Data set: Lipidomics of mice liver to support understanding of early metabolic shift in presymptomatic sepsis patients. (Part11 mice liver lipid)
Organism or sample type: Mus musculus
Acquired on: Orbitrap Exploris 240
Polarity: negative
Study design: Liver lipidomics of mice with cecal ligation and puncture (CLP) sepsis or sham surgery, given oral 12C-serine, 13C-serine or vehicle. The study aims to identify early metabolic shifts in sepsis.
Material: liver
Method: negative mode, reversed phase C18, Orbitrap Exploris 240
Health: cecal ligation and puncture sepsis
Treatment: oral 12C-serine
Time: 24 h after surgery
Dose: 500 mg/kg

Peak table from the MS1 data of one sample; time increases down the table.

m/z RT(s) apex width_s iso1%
560.885 862 7.8e4 9 -
316.887 862 7.7e4 6 -
492.362 862 7.5e4 5 -
666.841 862 6.9e4 9 -
498.916 862 6.6e4 5 -
634.822 862 5.9e4 61 -
384.875 862 5.7e4 8 -
507.293 862 5.3e4 7 -
300.902 863 1.9e5 50 -
510.881 863 1.4e5 6 -
259.934 863 1.3e5 93 -
791.537 863 1.3e5 4 53
644.851 863 1.2e5 48 -
1304.196 863 1.2e5 3 -
430.928 863 9.2e4 10 -
712.838 863 9.2e4 30 -
598.854 863 7.8e4 58 -
227.494 863 7.4e4 5 -
462.879 863 6.4e4 34 -
463.896 863 6.2e4 54 -
322.904 863 6.1e4 22 -
460.104 863 5.8e4 7 -
647.613 863 5.7e4 3 -
305.215 863 5.6e4 5 -
744.582 863 5.3e4 3 -
203.074 863 1.4e5 5 -
1306.197 863 1.2e5 3 -
234.912 863 5.1e4 58 -
924.675 864 2.2e5 4 53
736.564 864 1.6e5 4 49
755.493 864 1.1e5 3 -
747.461 864 8.8e4 3 -
679.368 864 6.8e4 14 -
628.873 864 5.4e4 12 -
254.917 865 1.0e5 185 -
520.839 865 5.2e4 5 -
1465.316 867 2.3e5 3 110
1395.346 867 1.5e5 3 125
223.028 867 1.0e5 7 -
239.060 867 6.9e4 11 -
1412.333 867 7.3e4 3 115
1386.318 867 6.7e4 3 123
1410.325 867 6.5e4 3 75
873.706 869 7.7e4 5 50
707.612 873 1.5e5 3 53
711.625 873 2.3e5 4 46
762.622 873 1.5e5 4 46
808.613 873 5.1e4 4 51
207.837 874 5.5e4 28 -
637.589 874 5.5e4 7 43
658.591 875 1.2e5 5 47
736.607 875 6.5e4 5 -
748.403 876 1.0e5 4 -
706.636 877 8.3e4 4 47
696.606 877 5.6e4 5 -
712.646 878 5.8e4 3 58
794.597 879 1.4e5 4 71
1461.336 880 5.5e4 3 100
1469.367 881 9.0e4 4 145
713.575 886 2.4e5 4 42
781.562 886 2.1e5 4 41
785.536 886 1.7e5 4 45
784.404 886 7.1e4 4 44
712.577 886 6.1e4 3 -
794.432 886 5.7e4 4 49
780.565 886 5.7e4 4 -
730.566 886 5.1e4 3 -
702.810 893 5.2e4 44 -
504.864 893 1.4e5 91 -
203.087 893 1.3e5 7 -
370.886 893 6.7e4 75 -
500.851 893 5.3e4 19 -
764.593 894 8.6e4 4 -
734.829 894 5.8e4 17 -
356.923 894 5.7e4 48 -
721.415 895 5.4e4 36 58
1446.952 900 8.1e4 6 -
708.651 903 7.4e4 9 -
686.622 903 5.3e4 3 35
696.651 904 9.6e4 5 52
1495.964 904 6.6e4 5 89
1395.932 907 1.2e5 5 79
873.610 912 1.1e5 5 63
763.576 912 6.3e4 11 53
491.359 912 2.2e5 9 34
421.226 912 1.1e5 11 27
805.623 912 9.4e4 58 -
502.137 912 8.8e4 11 38
449.312 912 6.9e4 5 -
831.563 912 6.9e4 5 55
492.109 912 6.6e4 5 -
1485.921 912 6.2e4 6 84
723.478 913 1.2e5 4 79
212.911 913 1.2e5 39 -
221.842 913 8.2e4 15 -
1495.963 917 8.9e4 4 83
784.704 920 5.4e4 5 -
1397.948 922 6.0e4 5 71
1445.947 924 1.2e5 5 84
724.486 926 7.2e4 5 65
1475.995 929 1.3e5 7 92
768.708 929 6.1e4 15 -
1425.980 938 9.0e4 6 107
1451.996 940 2.7e5 5 94
1473.978 940 1.0e5 5 88
348.984 951 5.6e4 14 -
796.739 952 6.2e4 9 -
806.625 953 5.7e4 47 -
572.852 955 1.2e5 160 -
531.883 965 6.0e4 171 -
216.937 967 6.1e4 133 -
302.899 967 5.4e4 19 -
588.827 968 5.0e4 27 -
514.893 969 2.5e5 178 14
582.880 969 2.2e5 196 -
436.877 969 1.1e5 186 -
226.966 969 2.5e5 148 14
294.953 969 2.2e5 136 -
877.662 969 9.8e4 33 -
344.135 969 5.5e4 12 -
368.889 970 1.9e5 272 -
352.912 970 8.2e4 186 -
666.841 971 6.3e4 67 -
630.810 981 5.7e4 55 -
734.829 981 5.4e4 112 -
878.664 987 7.0e4 13 -
656.814 987 5.0e4 35 -
284.925 987 5.6e4 140 -
844.801 996 5.4e4 62 -
599.870 1008 6.3e4 126 -
650.867 1010 1.5e5 180 26
640.839 1010 1.1e5 161 -
878.665 1010 6.5e4 18 35
919.708 1011 1.2e5 7 65
718.854 1012 9.9e4 196 -
363.942 1012 5.5e4 36 -
574.849 1018 5.1e4 26 -
776.814 1020 7.4e4 29 -
766.784 1024 5.4e4 13 -
566.903 1043 7.1e4 140 -
708.826 1045 8.9e4 152 -
808.834 1060 5.0e4 85 -
634.890 1075 5.7e4 141 -
561.840 1088 5.2e4 20 -
297.153 1102 1.4e5 349 -
265.148 1102 6.7e4 126 -
296.890 1102 1.9e5 271 -
312.172 1114 6.6e4 82 -
313.880 1120 8.3e4 99 -
762.773 1121 5.0e4 13 -
490.823 1123 5.6e4 12 -
207.837 1130 5.6e4 4 -
350.928 1136 5.5e4 89 -
449.855 1136 5.0e4 19 -
326.188 1138 6.8e4 125 -
286.861 1139 6.0e4 107 -
517.842 1142 6.9e4 37 -
298.887 1148 1.3e5 232 -
291.200 1148 7.4e4 78 -
696.783 1148 5.5e4 8 -
329.085 1150 7.7e4 155 -
261.892 1151 6.7e4 32 -
315.041 1153 5.0e4 30 -
379.156 1154 9.8e4 149 -
558.811 1157 6.4e4 29 -
288.859 1157 5.3e4 130 -
255.922 1160 1.2e5 183 -
239.949 1161 5.3e4 13 -
561.840 1162 6.4e4 68 -
205.840 1166 5.2e4 10 -
230.900 1167 8.2e4 143 -
434.862 1168 7.9e4 62 -
626.798 1168 6.9e4 67 -
223.985 1170 6.7e4 88 -
315.877 1172 6.6e4 10 -
357.877 1173 9.4e4 137 -
432.865 1174 1.2e5 196 -
723.803 1175 5.1e4 24 -
554.890 1180 5.2e4 16 -
462.878 1181 6.7e4 25 -
258.916 1181 6.2e4 5 -
364.877 1183 1.2e5 194 -
721.804 1183 7.0e4 38 -
452.884 1184 5.1e4 58 -
762.773 1184 5.1e4 40 -
391.897 1188 1.4e5 174 -
326.903 1191 9.7e4 3 -
384.862 1191 6.1e4 2 -
407.187 1192 6.2e4 105 -
935.794 1192 5.6e4 20 -
393.171 1194 1.1e5 151 -
277.184 1194 8.1e4 177 -
611.832 1194 5.6e4 31 -
587.827 1194 5.0e4 47 -
790.773 1194 5.2e4 39 -
461.159 1196 6.9e4 122 -
418.916 1198 6.0e4 73 -
529.869 1198 5.8e4 24 -
366.874 1198 7.8e4 22 -
653.817 1198 6.8e4 39 -
419.320 1200 5.0e4 31 -
543.846 1201 5.1e4 65 -
243.953 1202 8.4e4 5 -
205.840 1203 5.3e4 24 -
502.138 1206 5.8e4 43 -
647.859 1206 5.6e4 8 -
384.896 1206 5.0e4 20 -
877.837 1207 5.7e4 26 -
898.748 1208 5.3e4 12 -
323.909 1209 1.7e5 226 -
207.837 1209 5.2e4 46 -
910.774 1211 5.1e4 20 -
271.921 1212 6.1e4 58 -
378.276 1214 6.6e4 23 -
529.146 1214 5.4e4 107 -
825.823 1215 5.0e4 35 -
311.943 1215 5.7e4 5 -
654.798 1215 5.3e4 39 -
393.893 1216 8.1e4 81 -
584.814 1216 6.4e4 105 -
560.808 1216 5.4e4 54 -
912.786 1217 5.0e4 20 -
485.886 1217 5.8e4 47 -
655.815 1218 5.1e4 78 -
664.827 1219 7.2e4 44 -
531.883 1219 5.3e4 7 -
585.830 1219 8.3e4 24 -
628.795 1220 5.6e4 120 -
597.856 1221 6.5e4 26 -
993.754 1221 5.2e4 4 -
724.801 1221 5.0e4 12 -
924.752 1222 5.0e4 12 -
535.289 1223 5.4e4 37 -
447.143 1224 6.4e4 25 -
996.822 1224 6.0e4 8 -
747.805 1224 5.3e4 53 -
844.800 1226 6.5e4 58 -
299.919 1229 1.5e5 186 -
325.906 1229 7.4e4 39 -
490.824 1232 5.3e4 30 -
516.826 1232 6.2e4 6 -
732.815 1233 5.2e4 16 -
679.819 1234 6.5e4 79 -
537.901 1236 2.3e5 109 -
570.837 1236 1.1e5 142 -
697.816 1236 5.7e4 21 -
488.886 1236 5.4e4 47 -
201.941 1236 8.5e4 20 -
365.140 1236 5.7e4 12 -
522.914 1236 5.0e4 43 -
425.865 1237 9.0e4 142 -
922.815 1238 5.1e4 11 -
240.929 1240 1.7e5 200 -
459.884 1240 1.4e5 75 -
720.790 1240 7.3e4 30 -
342.969 1240 5.9e4 24 -
595.859 1240 1.5e5 129 -
493.852 1241 8.9e4 123 -
206.994 1241 7.0e4 18 -
857.779 1241 5.4e4 70 -
447.917 1241 5.0e4 9 -
469.913 1242 2.4e5 137 -
665.843 1242 5.7e4 90 -
722.786 1243 5.1e4 27 -
257.919 1243 6.4e4 33 -
651.876 1243 5.6e4 10 -
553.874 1244 6.5e4 93 -
526.855 1245 1.2e5 62 -
512.927 1245 5.5e4 91 -
852.816 1247 6.1e4 53 -
787.849 1247 5.2e4 5 -
475.886 1247 7.2e4 50 -
788.777 1248 7.6e4 36 -
410.956 1248 5.1e4 106 -
308.916 1249 2.0e5 200 -
867.807 1249 8.2e4 28 -
535.289 1249 5.9e4 9 -
512.166 1249 5.6e4 50 -
922.815 1249 5.0e4 4 -
231.932 1249 2.5e5 230 -
401.925 1249 2.3e5 156 13
868.792 1249 5.8e4 13 -
587.827 1250 5.4e4 16 59
461.881 1250 5.4e4 69 -
478.944 1250 5.2e4 56 -
394.891 1251 2.1e5 7 -
384.862 1251 9.2e4 7 -
258.916 1251 8.3e4 5 -
316.874 1251 6.7e4 9 -
444.939 1252 7.5e4 12 -
543.846 1252 6.1e4 35 -
504.135 1253 5.8e4 7 -
579.872 1253 5.5e4 12 -
527.872 1253 1.5e5 179 -
376.952 1253 6.9e4 23 -
204.940 1255 1.1e5 48 -
435.894 1255 2.0e5 148 -
500.852 1257 1.6e5 148 -
228.903 1257 1.1e5 259 -
503.881 1257 1.9e5 111 24
706.812 1257 1.0e5 6 -
814.780 1257 5.6e4 5 -
605.888 1258 2.3e5 95 -
663.846 1258 1.5e5 106 -
502.850 1258 1.0e5 146 -
543.874 1258 7.1e4 8 -
652.802 1258 7.0e4 15 -
205.840 1258 6.4e4 4 -
704.814 1258 1.9e5 24 -
741.861 1258 1.8e5 41 -
444.891 1258 1.6e5 87 -
636.827 1258 1.6e5 86 -
201.071 1258 1.4e5 9 -
840.788 1258 1.3e5 12 -
774.800 1258 1.1e5 9 -
638.824 1258 1.1e5 3 -
732.817 1258 9.8e4 7 -
978.768 1258 7.0e4 7 -
696.782 1258 5.5e4 10 -
376.903 1259 2.0e5 34 -
568.840 1259 1.9e5 118 -
986.793 1259 1.8e5 5 -
772.801 1259 1.7e5 10 -
809.847 1259 1.5e5 8 -
571.868 1259 1.4e5 50 -
731.833 1259 1.3e5 96 -
799.820 1259 1.3e5 30 -
910.774 1259 1.3e5 4 -
825.821 1259 1.2e5 7 -
945.821 1259 1.1e5 8 -
624.861 1259 1.0e5 8 -
908.774 1259 1.0e5 8 -
284.924 1259 8.0e4 7 -
386.939 1259 6.8e4 7 -
976.762 1259 6.6e4 6 -
596.839 1259 6.5e4 31 -
311.944 1259 6.4e4 11 -
264.934 1259 5.9e4 28 -
250.965 1259 5.8e4 9 -
371.901 1260 2.4e5 4 -
673.875 1260 1.9e5 65 -
662.830 1260 1.8e5 5 -
779.823 1260 1.6e5 5 -
847.812 1260 1.5e5 5 -
877.834 1260 1.5e5 8 -
215.868 1260 1.3e5 3 -
639.856 1260 1.3e5 9 -
352.912 1260 1.3e5 8 -
556.874 1260 1.3e5 5 -
760.836 1260 1.2e5 5 -
914.786 1260 1.0e5 9 -
202.940 1260 1.0e5 7 -
828.823 1260 9.6e4 6 -
842.786 1260 9.4e4 7 -
217.866 1260 8.2e4 4 -
664.827 1260 7.6e4 5 -
1013.806 1260 7.3e4 3 -
528.852 1260 7.2e4 7 -
838.852 1260 2.7e5 5 -
918.805 1260 2.5e5 6 42
225.897 1260 2.1e5 11 -
507.876 1260 1.9e5 4 -
203.074 1260 1.8e5 5 -
643.850 1260 1.7e5 6 -
711.837 1260 1.6e5 5 -
692.848 1260 1.5e5 4 -
1080.781 1260 1.4e5 5 -
906.840 1260 1.4e5 6 -
575.863 1260 1.4e5 6 -
776.814 1260 1.3e5 10 -
915.800 1260 1.2e5 7 -
852.819 1260 1.2e5 5 -
227.894 1260 1.1e5 9 -
379.931 1260 1.0e5 4 -
1184.739 1260 1.0e5 7 -
757.832 1260 9.9e4 9 -
621.860 1260 9.8e4 5 -
964.796 1260 8.6e4 5 -
404.882 1260 7.8e4 7 -
742.850 1260 6.4e4 7 -
227.492 1260 5.8e4 6 -
682.883 1260 5.8e4 7 -
439.888 1261 2.3e5 5 -
996.823 1261 2.3e5 6 -
990.803 1261 2.3e5 6 42
400.909 1261 2.1e5 7 -
892.795 1261 2.0e5 5 47
938.790 1261 1.9e5 5 54
1064.810 1261 1.7e5 5 -
1054.778 1261 1.3e5 5 -
1074.766 1261 1.2e5 7 50
1042.817 1261 1.2e5 4 -
1122.764 1261 1.2e5 4 -
834.840 1261 1.1e5 4 -
1116.753 1261 1.1e5 5 -
402.885 1261 1.1e5 8 -
1194.766 1261 1.0e5 5 -
612.896 1261 1.0e5 3 -
764.848 1261 9.7e4 9 -
614.896 1261 9.1e4 6 -
